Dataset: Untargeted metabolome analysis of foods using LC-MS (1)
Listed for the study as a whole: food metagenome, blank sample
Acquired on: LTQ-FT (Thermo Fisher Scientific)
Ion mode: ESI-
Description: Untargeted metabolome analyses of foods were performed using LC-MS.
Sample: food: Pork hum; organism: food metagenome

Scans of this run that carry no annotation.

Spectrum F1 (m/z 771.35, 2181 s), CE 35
356.37,9
357.32,4
386.21,22
387.22,9
528.22,19
529.29,9
612.32,16
613.33,14
640.43,3
641.48,4
656.35,22
657.43,14
709.38,9
710.50,16
727.32,90
728.46,100
753.42,30
754.48,30

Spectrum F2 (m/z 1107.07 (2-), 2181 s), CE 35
1068.95,5
1077.93,6
1084.15,19
1092.59,62
1093.24,100
1977.74,4

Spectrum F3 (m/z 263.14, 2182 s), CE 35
103.02,6
114.05,2
114.99,100
146.96,97
164.12,89
219.24,49

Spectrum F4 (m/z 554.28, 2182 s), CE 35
466.42,21
510.29,100
536.27,4

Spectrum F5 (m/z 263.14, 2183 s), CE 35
102.96,7
115.01,94
146.97,100
163.97,83
219.15,56
245.17,3

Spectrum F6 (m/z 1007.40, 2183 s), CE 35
650.48,2
816.76,3
856.36,3
874.34,5
892.50,2
914.31,18
927.34,9
932.48,6
945.55,4
954.46,4
963.30,10
971.36,59
975.76,5
982.69,3
985.32,5
989.37,100
990.26,2
992.28,2

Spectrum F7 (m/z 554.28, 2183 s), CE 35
466.33,19
510.30,100
536.46,4

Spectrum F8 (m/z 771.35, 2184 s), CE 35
356.30,7
357.32,4
386.26,14
387.30,13
484.22,4
528.21,12
529.37,14
612.31,10
613.39,10
656.32,9
657.37,13
709.35,6
710.42,10
727.39,56
728.49,100
742.46,5
753.38,15
754.37,31

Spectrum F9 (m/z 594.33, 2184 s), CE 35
228.21,3
283.19,12
325.40,3
364.37,11
382.31,100
383.37,17
435.36,3
479.30,40
480.33,7
549.31,4
550.46,3
572.37,4
576.34,13
577.30,5
583.98,3
584.99,4

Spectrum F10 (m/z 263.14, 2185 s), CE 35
103.04,7
114.97,100
147.04,99
164.11,77
219.12,56

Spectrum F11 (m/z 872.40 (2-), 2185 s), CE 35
387.39,2
413.29,4
443.24,5
487.30,3
585.22,5
629.37,3
634.48,2
713.41,12
757.52,7
784.37,4
810.40,11
828.42,100
833.44,2
840.60,4
841.82,6
853.85,8
854.61,16

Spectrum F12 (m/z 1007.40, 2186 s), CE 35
856.41,4
874.23,6
875.45,3
911.63,3
914.37,14
927.32,5
932.37,3
945.42,6
950.41,3
953.80,4
962.38,4
963.59,4
971.40,49
972.39,4
982.90,4
985.23,3
988.30,6
989.40,100

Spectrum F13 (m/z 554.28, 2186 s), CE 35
466.32,21
510.33,100
536.31,5

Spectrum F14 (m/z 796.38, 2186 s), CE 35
536.33,6
609.65,4
633.46,9
645.35,4
646.44,3
663.34,17
681.38,20
706.53,2
752.46,2
760.46,3
761.43,10
773.86,3
778.37,100
779.34,5
786.72,3

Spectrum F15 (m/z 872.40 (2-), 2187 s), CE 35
413.28,3
443.21,4
487.41,2
585.27,5
629.43,3
713.32,10
757.42,9
784.45,4
810.39,8
828.39,100
841.92,4
853.60,4
854.43,14

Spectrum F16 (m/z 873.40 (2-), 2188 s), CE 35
585.33,5
629.27,6
634.40,5
713.35,10
714.31,4
757.37,9
810.59,15
811.44,10
820.20,12
827.79,9
828.48,100
829.41,38
833.17,9
842.12,53
851.27,10
854.44,16
855.34,24
855.98,4

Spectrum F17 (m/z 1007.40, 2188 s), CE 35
856.25,2
874.27,3
914.30,12
927.29,5
932.37,5
950.44,2
954.49,3
962.68,2
963.63,3
971.38,38
972.43,4
977.23,2
984.75,5
989.35,100

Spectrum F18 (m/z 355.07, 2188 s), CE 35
129.01,3
146.85,2
173.04,2
191.03,100
207.07,2
208.99,37
224.00,9
225.05,2
309.08,3
337.09,10

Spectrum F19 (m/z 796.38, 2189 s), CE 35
536.45,5
609.48,6
633.27,14
645.28,4
646.28,3
663.31,13
681.31,23
706.58,4
752.48,2
761.44,15
778.40,100
779.38,4

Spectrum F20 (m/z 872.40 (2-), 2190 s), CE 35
413.32,3
443.31,4
487.25,2
585.32,6
629.24,4
713.37,13
757.39,11
784.40,5
810.49,13
828.39,100
840.36,3
841.96,4
853.60,5
854.42,16

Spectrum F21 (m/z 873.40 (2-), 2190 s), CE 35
413.28,5
634.31,4
713.40,11
757.28,10
784.33,4
796.20,4
810.51,16
811.50,11
819.94,6
820.59,7
828.39,100
829.43,43
833.23,13
842.12,53
849.05,5
850.88,10
854.56,20
855.52,31

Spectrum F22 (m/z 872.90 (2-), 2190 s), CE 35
443.26,3
487.32,2
585.36,3
629.30,4
634.50,2
713.35,11
757.43,11
784.40,3
810.55,14
811.46,3
819.97,7
828.42,100
829.51,13
833.17,8
841.97,24
850.97,5
854.53,20
855.39,7

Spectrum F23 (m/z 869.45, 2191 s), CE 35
593.44,5
598.45,4
623.49,4
673.39,3
690.33,4
703.44,4
708.33,4
720.30,8
738.38,12
754.43,32
804.69,5
821.49,12
833.77,5
834.52,25
838.48,5
839.41,15
851.41,100
852.49,34

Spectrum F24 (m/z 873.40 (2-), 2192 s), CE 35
629.32,5
634.34,5
713.40,12
714.40,5
757.37,10
784.48,6
810.50,16
811.43,11
820.20,15
824.37,5
828.38,100
829.42,57
832.82,4
833.68,12
842.19,63
851.18,13
854.38,15
855.45,33

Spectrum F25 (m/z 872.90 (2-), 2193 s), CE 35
443.29,2
585.35,4
629.32,4
634.42,3
713.40,11
757.35,7
784.49,5
810.42,12
811.39,6
819.94,6
828.42,100
829.44,17
833.18,7
841.90,22
842.55,4
850.99,6
854.47,22
855.42,10

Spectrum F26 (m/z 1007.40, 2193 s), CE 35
857.57,4
915.48,9
928.28,7
933.31,4
946.51,10
955.44,6
963.64,2
964.45,3
972.32,50
973.10,5
976.65,5
989.67,10
990.41,100

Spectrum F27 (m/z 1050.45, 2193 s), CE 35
958.26,3
971.40,2
976.17,2
988.42,23
989.53,2
997.16,2
1002.36,5
1014.51,8
1015.48,17
1018.81,3
1032.39,100
1033.34,6

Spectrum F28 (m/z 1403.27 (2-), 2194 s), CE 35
915.97,9
1242.46,12
1263.75,29
1319.00,19
1329.70,10
1370.12,17
1370.76,9
1371.99,17
1372.72,14
1376.66,17
1379.36,57
1380.18,12
1381.21,18
1382.19,35
1385.57,100
1386.32,17
1388.32,23
1910.64,12

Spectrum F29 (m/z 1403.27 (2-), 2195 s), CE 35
745.15,15
1264.06,21
1264.73,21
1277.11,21
1306.78,19
1337.74,19
1350.78,13
1359.69,14
1362.25,14
1372.57,40
1373.46,15
1376.88,16
1379.69,45
1385.66,100
1386.59,49
1389.64,30
1539.58,21
1994.77,12

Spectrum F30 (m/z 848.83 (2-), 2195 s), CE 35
585.42,6
653.62,8
718.05,34
750.62,4
757.97,6
766.69,52
767.45,6
775.43,43
776.04,15
784.52,7
809.67,3
821.91,4
831.00,100
834.04,3
839.88,44
840.58,4
1076.43,9
1205.35,4

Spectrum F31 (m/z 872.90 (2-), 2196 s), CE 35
443.22,4
585.25,5
629.40,5
634.46,3
713.27,11
757.42,9
784.34,4
810.47,11
820.03,5
828.45,100
829.45,19
833.29,5
841.89,19
842.57,4
848.92,4
850.83,4
854.44,20
855.54,8

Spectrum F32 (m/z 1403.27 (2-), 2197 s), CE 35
1054.53,8
1161.77,12
1251.16,16
1253.27,9
1274.12,9
1311.86,19
1343.89,8
1354.52,10
1363.19,19
1369.38,10
1372.82,29
1379.25,100
1380.91,34
1383.07,22
1384.93,40
1385.59,32
1990.51,11
1992.90,9

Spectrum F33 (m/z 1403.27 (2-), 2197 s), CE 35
917.03,16
1122.38,18
1164.93,15
1170.39,15
1265.43,13
1273.13,17
1283.79,30
1306.71,21
1315.82,14
1322.24,15
1362.67,16
1367.67,18
1372.65,16
1379.77,26
1382.42,30
1385.79,100
1386.52,28
1388.79,16

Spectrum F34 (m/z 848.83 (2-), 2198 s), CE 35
585.36,6
653.42,8
708.90,5
717.94,47
726.93,10
750.41,7
757.66,6
766.72,47
767.54,7
775.46,69
784.50,5
825.02,8
830.86,100
831.49,30
839.89,53
840.53,5
1076.40,8
1205.50,5

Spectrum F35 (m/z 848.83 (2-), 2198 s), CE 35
585.15,5
653.41,5
718.16,30
727.00,6
735.46,4
750.45,4
766.74,38
767.60,16
775.68,49
784.81,4
821.80,3
825.26,4
831.13,100
831.90,14
840.06,97
840.97,4
1076.37,4
1205.40,3

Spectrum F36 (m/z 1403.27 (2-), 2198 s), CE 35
1258.45,18
1308.54,18
1313.56,9
1318.74,10
1356.96,14
1363.26,31
1369.71,14
1371.68,35
1372.30,18
1375.66,17
1378.35,52
1379.24,45
1380.56,33
1381.19,12
1384.60,100
1385.30,56
1387.77,15
1961.15,15

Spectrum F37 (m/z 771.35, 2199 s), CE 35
356.34,10
386.29,16
484.18,3
528.23,13
612.37,14
640.48,3
656.42,13
709.37,10
727.36,100
752.25,3
753.42,26

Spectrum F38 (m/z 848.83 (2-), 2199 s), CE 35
585.21,6
644.56,3
653.54,7
718.00,33
726.76,4
757.56,5
766.38,11
767.05,34
775.56,45
784.47,7
809.90,3
818.29,3
825.05,4
831.01,100
833.86,3
839.89,41
947.43,3
1076.39,7

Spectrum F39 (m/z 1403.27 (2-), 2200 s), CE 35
974.08,14
1128.59,13
1188.85,14
1199.82,12
1202.83,14
1255.30,16
1306.34,13
1319.46,12
1330.65,11
1339.09,13
1356.81,11
1370.44,11
1372.10,45
1379.04,86
1381.42,24
1385.24,100
1388.66,57
1599.92,15

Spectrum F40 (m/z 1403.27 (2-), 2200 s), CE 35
1385.72,3
1985.62,100

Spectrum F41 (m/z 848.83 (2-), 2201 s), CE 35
585.27,4
653.59,7
662.70,3
718.10,27
726.78,3
727.38,4
757.86,5
766.31,11
767.09,31
775.61,45
776.49,5
784.50,6
822.12,3
831.17,100
840.02,88
947.36,3
1076.35,5
1205.50,3

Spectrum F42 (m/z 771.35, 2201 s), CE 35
356.27,9
386.22,14
484.20,3
528.28,14
612.31,15
656.39,16
709.48,11
727.39,100
748.71,2
752.56,3
753.36,25

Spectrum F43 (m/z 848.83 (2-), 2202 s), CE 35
456.28,4
585.22,6
653.29,6
718.18,26
727.11,7
735.66,3
744.78,4
766.76,48
767.44,16
775.63,51
776.48,5
784.61,6
810.28,6
831.09,100
831.93,10
840.03,91
1076.37,5
1205.39,3

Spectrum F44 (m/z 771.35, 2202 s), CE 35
356.30,10
357.30,2
386.20,17
387.28,4
484.17,2
528.26,13
529.26,6
612.31,12
613.44,7
640.52,2
656.32,18
657.33,6
709.37,8
710.40,7
727.40,100
728.36,52
753.40,17
754.39,17

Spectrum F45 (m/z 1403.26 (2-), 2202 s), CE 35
1251.63,22
1312.05,18
1336.96,25
1353.89,31
1356.71,25
1362.11,28
1364.14,25
1371.55,37
1372.25,26
1373.61,21
1378.58,57
1380.81,61
1384.60,100
1385.53,43
1388.09,79
1974.95,21
1983.82,54
1995.51,86

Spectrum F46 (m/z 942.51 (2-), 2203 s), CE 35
624.40,51
625.41,10
787.42,17
788.44,10
864.80,35
912.91,13
921.84,46
922.67,12
924.75,31
925.76,23
1079.56,29
1080.60,19
1145.66,19
1146.67,10
1242.59,100
1243.66,53
1244.71,12
1388.81,12

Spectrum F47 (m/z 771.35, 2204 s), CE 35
356.32,9
386.23,12
484.30,3
528.24,14
612.43,10
640.42,3
656.41,15
709.36,10
727.37,100
748.67,3
752.89,6
753.54,21

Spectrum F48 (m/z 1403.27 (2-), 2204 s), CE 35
566.42,21
1043.76,25
1186.45,37
1250.06,23
1277.60,19
1349.36,18
1363.80,32
1366.17,29
1371.66,23
1372.33,53
1378.62,58
1379.29,62
1380.65,52
1381.39,27
1384.76,67
1385.74,28
1388.09,100
1497.19,21

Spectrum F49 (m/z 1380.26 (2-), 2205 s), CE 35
643.42,18
771.52,68
789.50,17
1121.38,27
1226.65,51
1253.84,16
1276.86,29
1350.72,21
1351.36,26
1359.52,100
1362.82,38
1363.71,20
1515.80,35
1516.85,16
1873.93,22
1875.05,17
1970.95,85
1971.97,52

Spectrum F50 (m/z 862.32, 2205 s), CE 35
582.31,3
600.36,6
618.33,3
698.29,10
826.33,21
843.67,12
844.35,100
852.50,2

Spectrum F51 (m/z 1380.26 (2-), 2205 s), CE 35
771.50,73
772.49,29
789.50,22
1226.61,45
1227.58,27
1254.35,28
1277.05,28
1351.09,30
1359.64,99
1360.36,49
1363.11,35
1363.86,28
1515.82,33
1516.81,37
1875.04,34
1970.89,70
1971.99,100
1973.09,40

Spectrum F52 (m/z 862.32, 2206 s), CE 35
600.33,5
618.30,3
698.37,8
826.35,19
844.30,100
852.55,3

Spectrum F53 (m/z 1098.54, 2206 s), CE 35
949.60,4
966.58,11
983.57,3
1054.76,2
1062.94,3
1063.66,7
1067.20,4
1076.12,3
1076.73,2
1080.47,100

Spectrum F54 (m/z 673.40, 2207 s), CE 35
215.15,10
226.16,5
233.10,6
251.21,51
364.36,8
438.53,8
439.43,17
445.31,6
463.39,11
560.47,5
611.47,7
629.30,11
637.45,6
638.48,5
651.15,7
654.38,5
655.46,100
656.52,5

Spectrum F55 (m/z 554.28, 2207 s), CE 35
466.33,22
510.28,100
536.32,4

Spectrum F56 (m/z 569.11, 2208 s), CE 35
173.05,9
197.06,18
265.18,8
327.23,17
352.99,5
371.21,100
389.13,10
454.41,5
478.27,3
506.25,4
507.38,3
515.31,6
524.26,4
525.31,9
550.46,6
551.26,5
552.16,3
554.32,4

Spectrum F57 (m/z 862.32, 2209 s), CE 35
582.30,2
600.44,6
618.50,2
698.42,10
813.56,3
826.32,21
844.35,100

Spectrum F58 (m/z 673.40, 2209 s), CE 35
207.20,5
215.16,12
233.12,5
251.13,50
308.24,4
325.35,5
364.26,7
419.36,4
438.29,8
439.40,19
463.49,5
516.52,7
611.51,9
629.39,16
637.50,11
651.42,4
655.45,100
656.44,8

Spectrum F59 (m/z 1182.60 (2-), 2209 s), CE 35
739.32,15
993.86,32
1002.70,9
1095.35,7
1107.26,9
1116.30,78
1125.35,59
1152.48,13
1153.28,11
1155.88,8
1158.60,10
1159.20,22
1161.87,18
1164.81,100
1165.66,14
1167.87,26
1589.86,9
1607.68,9

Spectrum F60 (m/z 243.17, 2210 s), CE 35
129.01,2
130.08,73
199.25,100
225.23,3

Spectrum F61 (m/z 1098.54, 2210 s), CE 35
751.50,2
949.56,2
966.56,14
983.66,4
1063.55,7
1076.28,3
1080.46,100

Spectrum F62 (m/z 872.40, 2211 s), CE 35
413.27,3
443.28,3
487.30,2
585.24,3
629.33,3
713.49,11
757.42,8
784.60,4
810.44,11
828.41,100
849.67,2
853.73,3
854.45,12

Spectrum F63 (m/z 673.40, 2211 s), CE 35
207.14,5
215.07,13
226.24,9
233.09,7
251.18,50
364.40,6
419.37,4
438.43,6
439.44,15
445.37,5
463.41,13
516.42,6
560.25,6
611.48,9
629.40,14
637.38,7
655.48,100
656.52,4

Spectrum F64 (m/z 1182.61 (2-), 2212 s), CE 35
739.35,18
993.77,38
1107.04,13
1115.99,75
1116.65,65
1125.03,78
1125.70,42
1143.65,12
1152.77,33
1155.43,14
1156.34,13
1158.90,50
1161.68,23
1164.50,92
1165.20,100
1167.55,31
1168.24,20
1607.72,16

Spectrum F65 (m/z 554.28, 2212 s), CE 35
466.39,18
510.33,100
536.29,4

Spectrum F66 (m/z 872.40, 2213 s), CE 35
413.29,4
443.33,3
487.21,3
585.29,4
629.30,4
713.33,11
757.36,9
784.44,4
810.41,10
828.41,100
853.82,3
854.48,13

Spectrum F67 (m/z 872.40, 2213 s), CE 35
413.27,3
443.31,4
487.27,3
585.35,5
629.33,4
713.36,10
714.42,3
757.39,9
758.34,3
784.45,3
810.44,10
811.51,4
828.45,100
829.44,43
842.54,3
854.41,14
855.35,6

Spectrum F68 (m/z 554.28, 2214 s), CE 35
466.32,20
510.28,100
536.38,4

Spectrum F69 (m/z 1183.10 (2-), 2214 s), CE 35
739.42,13
993.86,20
1104.22,8
1107.82,12
1116.06,49
1116.79,31
1125.06,56
1125.74,28
1149.86,8
1152.95,19
1155.27,23
1158.86,29
1161.95,20
1164.35,100
1165.18,62
1167.87,29
1589.79,9
1607.86,8

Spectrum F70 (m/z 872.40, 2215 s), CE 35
413.38,3
443.33,3
487.28,2
585.26,4
629.40,3
669.46,2
713.41,11
757.45,8
784.43,4
810.54,9
828.43,100
853.81,5
854.47,12

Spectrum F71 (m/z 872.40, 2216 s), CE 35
413.38,4
443.34,4
487.34,3
585.30,4
586.39,2
629.39,5
713.36,14
714.44,8
757.32,10
758.39,6
784.29,4
785.47,5
810.46,8
811.53,6
828.43,100
829.43,74
854.40,17
855.42,14

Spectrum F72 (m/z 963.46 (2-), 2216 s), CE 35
765.54,9
849.62,5
867.50,4
880.63,8
889.51,10
919.56,5
923.53,25
932.55,63
933.65,8
936.39,5
937.06,7
939.40,5
940.91,4
941.66,7
944.90,11
945.62,100
1125.54,4
1449.58,4

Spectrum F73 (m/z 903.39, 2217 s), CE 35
867.49,4
885.38,100

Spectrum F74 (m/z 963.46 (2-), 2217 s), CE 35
765.40,8
858.64,5
867.44,5
880.68,14
889.60,15
915.12,6
919.64,5
923.42,16
924.24,21
932.73,91
933.70,9
936.75,15
939.67,8
941.76,18
945.52,87
946.13,100
1125.53,4
1484.72,5
